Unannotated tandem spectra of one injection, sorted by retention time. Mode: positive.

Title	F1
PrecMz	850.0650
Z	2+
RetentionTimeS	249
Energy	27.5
#m/z	INTENSITY [%]
133.0866	39
133.0940	6
170.6941	6
177.1128	8
309.2799	14
311.2952	100
312.3000	28
362.9077	10
371.9258	8
419.2334	10
465.2339	11
466.2395	11
487.2820	24
488.2877	22
547.3586	18
1530.5957	13

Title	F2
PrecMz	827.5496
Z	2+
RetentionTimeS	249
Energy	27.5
#m/z	INTENSITY [%]
123.6862	5
133.0858	35
138.0944	5
144.6337	5
177.1119	10
257.9334	8
263.8288	7
286.0103	9
309.2798	18
311.2945	100
454.6708	10
1466.2542	13
1597.8317	12
1612.9076	12

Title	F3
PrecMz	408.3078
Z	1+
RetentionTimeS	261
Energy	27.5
#m/z	INTENSITY [%]
75.9131	21
81.0188	100
91.9507	62
94.0266	39
153.9463	26
217.0098	24
221.1753	26
250.1784	60
266.1724	28
310.9581	26
324.9474	23
404.3497	26

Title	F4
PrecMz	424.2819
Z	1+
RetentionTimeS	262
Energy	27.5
#m/z	INTENSITY [%]
60.9054	26
90.8984	32
91.9507	100
96.9930	36
103.9277	32
118.9449	28
190.9936	31
201.0786	30

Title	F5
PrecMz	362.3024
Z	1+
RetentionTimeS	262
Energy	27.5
#m/z	INTENSITY [%]
66.9129	2
91.9532	9
122.9280	3
362.3040	100

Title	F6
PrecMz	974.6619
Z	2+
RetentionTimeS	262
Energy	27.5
#m/z	INTENSITY [%]
145.6202	18
145.6519	21
203.1258	22
268.9796	25
279.5232	23
285.6855	30
309.1934	28
309.2793	100
310.2866	37
339.2555	31
1099.6062	46
1130.5271	39
1181.2511	37

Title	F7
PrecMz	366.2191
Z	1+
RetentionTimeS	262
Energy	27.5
#m/z	INTENSITY [%]
56.0206	22
91.9478	45
91.9541	99
125.0156	39
148.9712	27
160.1707	35
170.9184	27
179.0628	100
180.0585	47
200.1080	54
207.0559	30
236.0851	51
366.2199	30

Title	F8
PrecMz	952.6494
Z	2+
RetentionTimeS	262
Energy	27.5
#m/z	INTENSITY [%]
133.0863	22
142.0024	10
171.5991	13
237.8438	16
309.2798	100
317.0849	17
323.2599	25
562.3486	17
898.7944	19

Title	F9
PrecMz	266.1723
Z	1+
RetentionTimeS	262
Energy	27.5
#m/z	INTENSITY [%]
82.9570	2
91.9505	2
146.9340	1
149.0899	1
220.1677	4
266.1736	100

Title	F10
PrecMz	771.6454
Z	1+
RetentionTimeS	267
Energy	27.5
#m/z	INTENSITY [%]
58.0206	58
89.0602	100
158.9530	67
193.8573	64
329.7501	70

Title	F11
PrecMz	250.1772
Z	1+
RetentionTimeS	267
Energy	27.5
#m/z	INTENSITY [%]
67.9078	1
91.9495	2
133.8810	1
250.1785	100

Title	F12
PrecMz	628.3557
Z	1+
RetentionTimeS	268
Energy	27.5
#m/z	INTENSITY [%]
91.9527	15
104.1073	100
184.0734	47
280.9347	11
501.3020	56

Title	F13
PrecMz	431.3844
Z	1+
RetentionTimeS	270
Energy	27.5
#m/z	INTENSITY [%]
91.9484	57
91.9533	100
113.9876	55
267.3105	51
359.6686	45

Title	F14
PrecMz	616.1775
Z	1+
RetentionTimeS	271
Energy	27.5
#m/z	INTENSITY [%]
91.9483	21
91.9543	23
92.9152	11
161.1977	12
239.2305	13
273.9818	11
303.1655	11
463.3989	13
557.1620	22
616.1803	100

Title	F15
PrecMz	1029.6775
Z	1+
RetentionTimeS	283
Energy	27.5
#m/z	INTENSITY [%]
86.0967	5
89.0599	4
184.0740	100

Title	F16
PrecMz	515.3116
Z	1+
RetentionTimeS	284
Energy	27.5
#m/z	INTENSITY [%]
91.9496	100
146.9821	96
231.9305	28
257.1256	30
310.2104	30
369.3365	38
515.3107	84

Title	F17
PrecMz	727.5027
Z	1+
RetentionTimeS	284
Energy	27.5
#m/z	INTENSITY [%]
74.9465	9
89.0602	23
91.9490	21
91.9541	15
120.9665	10
187.0001	11
448.2825	14
466.2933	100
509.3332	13
602.0466	11

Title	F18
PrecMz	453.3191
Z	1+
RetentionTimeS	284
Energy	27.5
#m/z	INTENSITY [%]
91.9503	11
95.0861	4
101.1304	5
114.0775	4
303.9131	4
358.9363	5
453.3203	100

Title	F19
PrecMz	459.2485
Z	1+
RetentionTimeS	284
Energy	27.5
#m/z	INTENSITY [%]
91.9515	92
111.0130	41
425.3144	45
459.2495	100

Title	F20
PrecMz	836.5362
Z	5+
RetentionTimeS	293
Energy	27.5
#m/z	INTENSITY [%]
287.2525	15
309.2798	100
612.1527	20
653.4782	24
777.4751	59
1060.5465	21
1361.8215	23

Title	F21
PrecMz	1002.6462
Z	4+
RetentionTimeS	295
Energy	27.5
#m/z	INTENSITY [%]
307.2639	11
309.2795	100
310.2835	17
730.2509	12
1539.3671	14
2188.9250	17

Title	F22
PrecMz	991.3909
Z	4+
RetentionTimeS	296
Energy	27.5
#m/z	INTENSITY [%]
307.2625	21
309.2791	100
916.8035	18
1578.1052	19
1801.1566	24
2240.1194	21
2598.7615	20

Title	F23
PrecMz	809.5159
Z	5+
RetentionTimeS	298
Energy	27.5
#m/z	INTENSITY [%]
283.2628	18
286.1243	15
309.2791	100
387.8645	20
508.6136	21
547.2294	19
1006.2882	25
1047.6234	28
1407.4603	28
1740.3058	24
2081.3958	28
2388.3049	24
2454.2322	31
2778.1499	28
2795.2524	26
3119.6516	27
3887.2329	28

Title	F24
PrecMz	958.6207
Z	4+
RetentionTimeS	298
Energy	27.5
#m/z	INTENSITY [%]
283.1764	13
309.2798	100
326.9453	11
328.6306	12
340.7607	11
348.3840	13
585.9325	14
674.7689	14
680.3134	15
1145.6387	14

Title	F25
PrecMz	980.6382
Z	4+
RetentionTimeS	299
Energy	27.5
#m/z	INTENSITY [%]
307.2635	14
309.2787	100
310.2835	24
327.2028	11
339.5340	11
428.7802	12
508.5735	15
693.2006	17
1135.6262	15
1310.6959	14
1394.6572	16
2481.2690	21
3793.1387	19

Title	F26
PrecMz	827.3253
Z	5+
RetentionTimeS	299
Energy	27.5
#m/z	INTENSITY [%]
283.2651	14
309.2800	100
310.2818	28
318.1583	13
324.8989	12
332.8171	14
374.2545	12
472.5697	14
473.0077	14
571.6478	14
1001.7477	14
3818.1321	20

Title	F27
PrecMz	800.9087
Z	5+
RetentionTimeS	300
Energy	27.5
#m/z	INTENSITY [%]
282.1176	9
283.2638	11
304.9926	11
309.2798	100
310.2840	25
312.7419	12
424.4012	11
459.0817	14
508.6698	24
644.8102	12
659.8604	15
1751.9316	16
2291.3774	19
3331.1482	18

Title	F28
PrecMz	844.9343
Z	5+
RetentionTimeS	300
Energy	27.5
#m/z	INTENSITY [%]
308.5438	7
309.2799	100
310.2835	18
393.4128	8
895.0523	10
902.8995	9
1292.5156	10
1619.5790	10
2340.0005	11
2354.7939	10

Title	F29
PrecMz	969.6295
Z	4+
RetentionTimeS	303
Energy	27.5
#m/z	INTENSITY [%]
309.2792	100
310.2831	20
323.4705	9
325.8209	9
371.2319	14
629.1796	14
692.3846	11
759.4954	12
1517.3712	17

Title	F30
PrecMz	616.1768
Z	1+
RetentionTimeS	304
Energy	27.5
#m/z	INTENSITY [%]
91.9491	83
153.0510	24
206.7716	22
270.3248	23
442.5088	22
508.3861	33
557.1674	31
616.1772	100

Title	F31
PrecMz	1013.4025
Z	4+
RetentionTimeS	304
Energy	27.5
#m/z	INTENSITY [%]
297.0460	11
309.2780	100
310.2841	23
435.6421	15
508.4892	18
599.9163	14
2834.9661	19
3593.7100	20

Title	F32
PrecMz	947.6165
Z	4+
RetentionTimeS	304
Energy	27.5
#m/z	INTENSITY [%]
307.2635	14
309.2797	100
310.2828	20
334.1394	9
337.8425	9
432.5808	11
508.5710	15
531.9062	11
549.4832	10

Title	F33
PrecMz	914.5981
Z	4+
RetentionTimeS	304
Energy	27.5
#m/z	INTENSITY [%]
257.6586	7
283.2631	9
307.2644	14
309.2795	100
310.2817	9
394.4007	9
508.5632	16
1193.3102	13
2831.5566	17
2853.1042	14

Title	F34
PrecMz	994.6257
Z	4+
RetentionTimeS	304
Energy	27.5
#m/z	INTENSITY [%]
309.2794	100
450.1272	28
686.7530	33
1307.2268	42
1848.6013	41
2840.9636	39
3680.5483	46

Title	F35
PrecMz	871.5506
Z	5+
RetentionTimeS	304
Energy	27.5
#m/z	INTENSITY [%]
298.5915	6
308.9709	6
309.2795	100
310.2827	19
375.2037	8
1039.2281	9
1659.2245	10
1947.9562	10

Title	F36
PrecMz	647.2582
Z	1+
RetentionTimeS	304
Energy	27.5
#m/z	INTENSITY [%]
91.9490	5
91.9550	4
142.9389	35
164.9210	100
232.9086	40
508.2896	3
508.3604	4
511.2837	3

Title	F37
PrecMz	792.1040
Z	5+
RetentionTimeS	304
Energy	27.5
#m/z	INTENSITY [%]
309.2789	100
334.8478	19
2848.8462	29

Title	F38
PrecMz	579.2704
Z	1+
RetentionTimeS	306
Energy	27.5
#m/z	INTENSITY [%]
51.0198	7
67.0487	7
84.0065	10
91.9512	45
104.1071	19
142.9392	33
164.9209	100
184.0739	36
185.0786	11
340.1184	10
341.0743	10
508.3914	16

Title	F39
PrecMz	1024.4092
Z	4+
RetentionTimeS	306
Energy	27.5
#m/z	INTENSITY [%]
305.2144	12
309.2795	100
310.2841	25
874.9633	16
1525.4434	17

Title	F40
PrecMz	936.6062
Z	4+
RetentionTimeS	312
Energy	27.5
#m/z	INTENSITY [%]
309.2789	100
310.2839	26
415.1770	30
416.1791	53
417.1839	20
471.2397	36
472.2435	41
473.2470	26
527.3029	17
528.3061	68
529.3079	40
564.2334	25
565.2366	20
581.2455	11
582.2413	39
583.2491	26
584.3649	12
620.2963	18
621.3033	21
638.3123	25
639.3106	15
676.3597	23
677.3658	36
695.3693	20
732.4240	19
733.4222	43
1792.4523	12
2322.2476	12

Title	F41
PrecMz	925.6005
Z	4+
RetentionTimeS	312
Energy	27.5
#m/z	INTENSITY [%]
307.2651	12
309.2791	100
310.2827	18
508.6158	9
695.6111	10
1643.1375	11
3253.1616	14

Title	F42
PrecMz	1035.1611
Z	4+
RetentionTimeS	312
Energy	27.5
#m/z	INTENSITY [%]
309.2792	100
310.2824	28
468.9853	15
508.4150	15
565.2149	16
659.3185	18
686.0344	15
690.7902	17
1593.3068	18
1934.0096	19
4136.2114	23

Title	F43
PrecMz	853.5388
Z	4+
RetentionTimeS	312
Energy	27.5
#m/z	INTENSITY [%]
277.7768	13
283.2637	18
291.1575	12
305.3304	12
309.2796	100
310.2829	16
479.1670	14
500.5032	15
508.5902	13
564.2741	14
584.4515	15
863.9068	16
1481.2748	21
1593.5577	16
2307.8022	18
2652.2317	19

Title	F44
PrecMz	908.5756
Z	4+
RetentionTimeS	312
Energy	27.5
#m/z	INTENSITY [%]
278.1783	10
283.2654	13
304.2754	8
309.2795	100
310.2843	14
861.8648	13
1403.6841	12
2222.5830	16
2562.3596	14
2697.9497	14

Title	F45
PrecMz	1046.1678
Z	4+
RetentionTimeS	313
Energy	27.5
#m/z	INTENSITY [%]
309.2810	100
310.2835	26
321.1836	17
327.9930	13
341.5869	14
399.2675	13
416.8085	13
433.8774	13
508.5378	25
822.7041	21
835.8297	17
2867.7336	19
2887.4170	23

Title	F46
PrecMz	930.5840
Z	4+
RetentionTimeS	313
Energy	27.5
#m/z	INTENSITY [%]
283.2628	12
309.2793	100
310.2841	21
323.2616	10
363.1811	11
391.9031	11
508.5076	15
518.0565	11
596.5316	11
1309.1600	16
1596.6885	14
1597.4248	13

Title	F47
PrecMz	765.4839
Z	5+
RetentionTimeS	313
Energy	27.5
#m/z	INTENSITY [%]
270.2481	44
309.2793	100
363.1889	55
383.4976	61
441.1265	57
1068.5564	68
2787.8569	88

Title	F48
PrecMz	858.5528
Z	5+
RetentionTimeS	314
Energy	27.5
#m/z	INTENSITY [%]
309.2795	100
310.2841	19
575.4100	16
622.9798	14
661.3171	19
828.1519	16
3144.0862	19

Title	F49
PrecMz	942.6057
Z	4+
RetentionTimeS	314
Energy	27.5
#m/z	INTENSITY [%]
309.2796	24
374.4539	4
403.9718	4
508.5236	6
649.3435	5
707.2294	5
723.1068	5
942.6087	100
1593.4515	6
3267.6147	6

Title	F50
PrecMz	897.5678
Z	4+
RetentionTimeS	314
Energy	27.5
#m/z	INTENSITY [%]
258.7811	10
277.8544	10
307.3123	9
309.2802	100
310.2844	20
345.6038	11
387.7632	12
622.4594	13
855.1433	16
921.9890	16
1188.8036	14
1326.7913	19
1536.4846	13
2454.7771	17
3523.3218	22

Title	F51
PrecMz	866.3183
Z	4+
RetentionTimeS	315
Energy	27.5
#m/z	INTENSITY [%]
243.5858	7
248.3416	9
307.2642	10
309.2793	100
310.2839	21
322.9785	7
353.3016	8
1621.4127	12
2216.1228	14
2993.4937	12

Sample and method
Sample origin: Mus musculus
MS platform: Thermo Q Exactive Orbitrap
Treatment: dimethyl fumarate
Medium: control diet
Material: blood plasma
Run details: diet: ctrl; sample source: Plasma
Dataset: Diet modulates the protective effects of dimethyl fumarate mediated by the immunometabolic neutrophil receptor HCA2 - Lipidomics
